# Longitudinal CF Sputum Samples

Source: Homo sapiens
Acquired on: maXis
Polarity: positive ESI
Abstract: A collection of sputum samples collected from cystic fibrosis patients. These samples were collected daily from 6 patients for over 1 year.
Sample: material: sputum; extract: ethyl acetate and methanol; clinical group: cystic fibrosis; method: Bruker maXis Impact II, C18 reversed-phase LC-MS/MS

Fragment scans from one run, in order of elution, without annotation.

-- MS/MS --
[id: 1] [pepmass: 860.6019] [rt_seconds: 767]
Peak m/z,intensity
163.1479,67
181.0787,63
184.0737,1000
185.0748,119
186.0763,64
187.0808,72
423.2003,62
502.5000,72
520.5067,87
586.4874,62
675.5354,111
676.5211,83
733.5206,65
792.5846,70
798.5167,73
801.5325,132
803.6093,99
858.5965,80

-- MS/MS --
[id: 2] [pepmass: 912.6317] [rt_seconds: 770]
Peak m/z,intensity
184.0745,375
223.1033,55
283.0217,127
300.0828,59
305.9717,88
319.1767,66
351.2151,65
479.1784,58
481.1727,70
513.2518,68
697.4595,71
743.5718,64
744.4855,55
842.5878,56
844.5988,78
845.6093,80
855.6140,59
912.6378,1000

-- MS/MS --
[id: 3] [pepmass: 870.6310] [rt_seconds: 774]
Peak m/z,intensity
105.0668,82
137.1320,80
184.0722,1000
185.0823,112
221.1712,76
310.1267,77
688.5787,127
691.5869,82
707.4884,129
809.5284,91
809.5629,99
810.5482,148
811.5451,177
813.5850,163
815.5930,228
868.6104,98
868.6684,83
870.6352,290

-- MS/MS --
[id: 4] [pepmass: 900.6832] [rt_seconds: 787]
Peak m/z,intensity
86.0935,98
184.0727,1000
223.0695,84
239.1519,86
497.2510,83
696.6503,102
766.5601,90
780.4211,94
832.5717,143
838.6159,124
839.5970,196
841.6027,540
842.6017,309
843.6210,108
844.6332,108
897.6574,102
898.6511,190
900.6792,462

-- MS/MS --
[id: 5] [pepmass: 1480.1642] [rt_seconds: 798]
Peak m/z,intensity
184.0697,273
702.5806,87
704.5841,101
706.5273,93
720.5856,238
734.5635,406
735.5705,245
744.5888,154
746.6083,113
747.6016,97
758.5981,86
760.5838,524
761.5900,314
762.5935,166
782.5687,208
816.5958,159
1478.1638,395
1480.1743,1000

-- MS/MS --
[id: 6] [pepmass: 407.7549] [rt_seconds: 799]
Peak m/z,intensity
123.1177,199
125.0004,146
163.0125,194
184.0750,278
185.0101,144
189.0040,260
327.1594,163
329.1687,124
335.1614,347
336.1729,118
337.1817,365
338.1817,224
347.1871,198
353.1779,387
354.1975,175
355.1913,1000
356.1966,216
365.2021,114

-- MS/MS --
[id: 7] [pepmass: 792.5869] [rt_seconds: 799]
Peak m/z,intensity
146.9811,47
184.0724,1000
185.0758,61
504.3432,29
505.3427,29
589.5530,18
603.5315,18
604.5359,18
605.5428,116
606.5518,67
607.5473,32
733.5087,96
734.5158,42
735.5237,59
736.5258,23
737.5440,18
788.6158,20
792.5829,72

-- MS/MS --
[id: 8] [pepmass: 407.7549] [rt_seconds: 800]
Peak m/z,intensity
86.0976,133
163.0152,305
181.0268,105
184.0724,192
189.0028,88
309.1510,104
327.1601,127
333.1699,86
335.1661,312
336.1701,169
337.1782,214
338.1818,138
347.1868,94
353.1902,142
354.1840,156
355.1918,1000
356.1977,105
365.1960,86

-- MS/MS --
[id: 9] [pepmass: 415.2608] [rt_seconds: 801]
Peak m/z,intensity
124.9976,383
163.0166,611
184.0702,956
252.9529,317
256.0016,787
257.0876,317
311.1609,490
312.0286,577
325.1408,320
327.1607,372
329.1749,631
330.0381,319
331.2169,518
335.1614,430
337.2035,472
339.2220,585
347.1874,1000
355.1923,581

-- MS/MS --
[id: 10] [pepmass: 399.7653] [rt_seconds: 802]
Peak m/z,intensity
109.0999,87
124.9989,154
163.0139,123
184.0739,448
255.9982,114
274.0146,78
295.1980,123
312.0289,92
313.2063,191
321.2122,196
322.2141,86
331.2126,486
335.1667,187
339.2176,1000
340.2248,201
355.1912,214
357.2299,526
380.2538,88

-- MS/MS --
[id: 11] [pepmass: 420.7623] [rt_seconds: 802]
Peak m/z,intensity
163.0134,451
184.0738,580
255.0666,212
321.2100,448
322.2115,305
331.2191,312
335.1674,690
337.1781,370
339.2206,1000
340.2172,311
347.1780,199
353.1925,174
353.6704,177
355.1939,911
357.2012,246
357.2312,442
358.2407,249
419.2597,290

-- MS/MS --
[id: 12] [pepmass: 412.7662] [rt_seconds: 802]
Peak m/z,intensity
86.0946,727
125.0006,490
163.0146,425
184.0734,274
213.9803,244
256.0025,412
312.0383,277
327.1549,238
329.1778,444
335.1728,638
337.1920,254
339.2187,1000
343.1927,257
347.1864,840
355.1861,294
357.2376,462
365.1921,277
393.2618,250

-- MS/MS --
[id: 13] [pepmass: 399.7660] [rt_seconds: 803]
Peak m/z,intensity
124.9991,257
163.0145,161
181.0222,94
184.0703,292
255.9988,200
264.2702,88
296.1963,106
313.2052,325
321.2072,309
331.2164,772
335.1680,162
339.2195,1000
340.2249,202
349.2202,113
355.1908,203
357.2297,459
358.2354,164
371.2510,97

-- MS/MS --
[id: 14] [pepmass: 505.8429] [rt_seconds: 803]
Peak m/z,intensity
111.1180,119
231.0165,104
237.0289,144
264.2670,543
266.2712,106
321.0346,130
337.2063,149
343.7982,130
344.2842,133
362.2719,171
381.0646,135
426.8138,110
488.2021,117
496.8336,225
497.3310,159
497.8300,123
498.4948,144
505.8439,1000

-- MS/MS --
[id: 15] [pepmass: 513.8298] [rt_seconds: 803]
Peak m/z,intensity
228.9827,108
234.9862,176
236.1042,105
252.2662,130
264.2676,1000
265.2722,194
275.0655,89
276.9994,176
319.0088,299
379.0263,191
438.2920,90
464.3161,424
464.3572,120
465.3215,100
466.3331,122
478.3276,87
506.3225,113
507.3288,108

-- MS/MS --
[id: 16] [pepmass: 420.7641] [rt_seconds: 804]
Peak m/z,intensity
86.0970,196
124.9981,129
163.0157,256
213.9569,128
244.9487,125
256.0012,129
321.2067,246
331.2125,356
335.1726,214
337.1738,180
337.2064,177
338.1957,124
339.2169,1000
340.2256,150
353.1754,144
355.1924,273
357.2302,318
419.2581,237

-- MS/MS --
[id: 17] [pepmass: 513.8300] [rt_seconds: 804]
Peak m/z,intensity
91.0397,69
145.0512,66
212.0190,102
234.9866,190
264.2675,1000
265.2732,150
277.0028,148
282.2729,108
319.0196,83
379.0321,204
409.3153,69
436.2341,68
446.3130,68
449.3084,79
464.3236,172
478.3335,94
480.7636,70
480.9739,81

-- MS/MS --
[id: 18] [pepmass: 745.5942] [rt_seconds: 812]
Peak m/z,intensity
86.0995,48
136.0765,81
159.0767,55
184.0728,1000
185.0771,51
601.5065,49
603.5259,54
604.5317,47
605.5502,272
606.5530,61
719.5557,96
719.7057,69
719.8852,115
742.9011,69
743.1404,124
743.6711,51
743.8007,66
745.5935,154

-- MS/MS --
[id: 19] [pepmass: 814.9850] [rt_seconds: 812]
Peak m/z,intensity
120.0789,239
136.0753,104
184.0736,1000
185.0749,236
204.0855,214
264.2656,135
274.0879,229
366.1335,242
551.4900,114
552.3121,104
629.5403,192
630.5447,144
738.9565,107
742.6257,106
765.5706,130
798.4003,105
804.7656,104
813.0771,134

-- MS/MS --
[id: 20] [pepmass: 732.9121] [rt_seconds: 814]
Peak m/z,intensity
120.0801,84
184.0721,1000
185.0753,51
187.1012,68
213.1566,51
339.2873,93
340.2930,58
392.2921,70
477.7515,50
583.0526,57
596.6854,54
624.8338,49
659.5076,51
717.1284,51
723.0571,52
729.0399,48
729.8002,59
732.9160,61

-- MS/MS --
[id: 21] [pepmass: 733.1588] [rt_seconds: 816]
Peak m/z,intensity
86.0929,88
101.0678,64
120.0800,61
184.0728,1000
185.0693,75
339.2836,105
340.2902,78
396.1899,59
529.9425,65
532.8564,61
544.3279,60
564.7752,63
677.0234,83
677.8790,58
684.8867,93
712.8868,80
729.9792,71
730.6265,63

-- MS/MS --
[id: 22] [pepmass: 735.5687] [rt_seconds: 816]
Peak m/z,intensity
111.0737,81
129.0651,75
184.0729,1000
185.0748,112
207.1164,74
386.7387,83
470.2791,76
477.2910,77
482.0077,74
521.9186,76
662.9857,75
664.9846,81
703.0585,73
703.6767,87
707.8856,90
728.3889,85
733.1801,239
733.7960,95

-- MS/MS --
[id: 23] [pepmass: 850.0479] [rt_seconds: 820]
Peak m/z,intensity
141.1013,89
184.0742,75
185.1637,298
218.1585,72
220.2046,100
371.9341,72
665.6833,78
691.4364,83
721.0881,101
722.8137,85
726.7582,74
730.8892,128
759.8209,74
808.0032,1000
809.0021,130
810.0043,120
846.0427,74
850.0526,314

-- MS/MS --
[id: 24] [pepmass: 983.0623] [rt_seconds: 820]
Peak m/z,intensity
187.1403,74
213.0910,105
290.2579,71
531.1564,105
576.9737,95
727.0970,108
737.4404,113
742.7856,87
755.8332,70
785.0252,69
822.2247,68
857.6685,74
858.1121,76
869.5730,75
871.1219,87
896.3204,94
922.0125,1000
923.0048,179

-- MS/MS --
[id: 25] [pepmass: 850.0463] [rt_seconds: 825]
Peak m/z,intensity
227.1182,62
229.1349,63
517.8989,86
585.8911,59
598.9589,56
634.7855,99
634.9451,54
654.4250,74
669.3657,54
686.3621,71
688.8912,62
718.3765,91
744.7111,72
808.0008,1000
808.1921,65
808.9991,160
809.3987,69
850.0527,165

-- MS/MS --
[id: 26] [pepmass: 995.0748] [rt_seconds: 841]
Peak m/z,intensity
594.8220,75
676.1672,51
696.6451,71
769.1891,53
773.8405,86
787.8535,66
789.8278,72
808.6288,72
821.7674,53
858.7926,53
886.8524,49
897.0434,54
922.0065,1000
922.1935,48
922.9145,101
923.0119,186
924.0157,67
952.4656,120
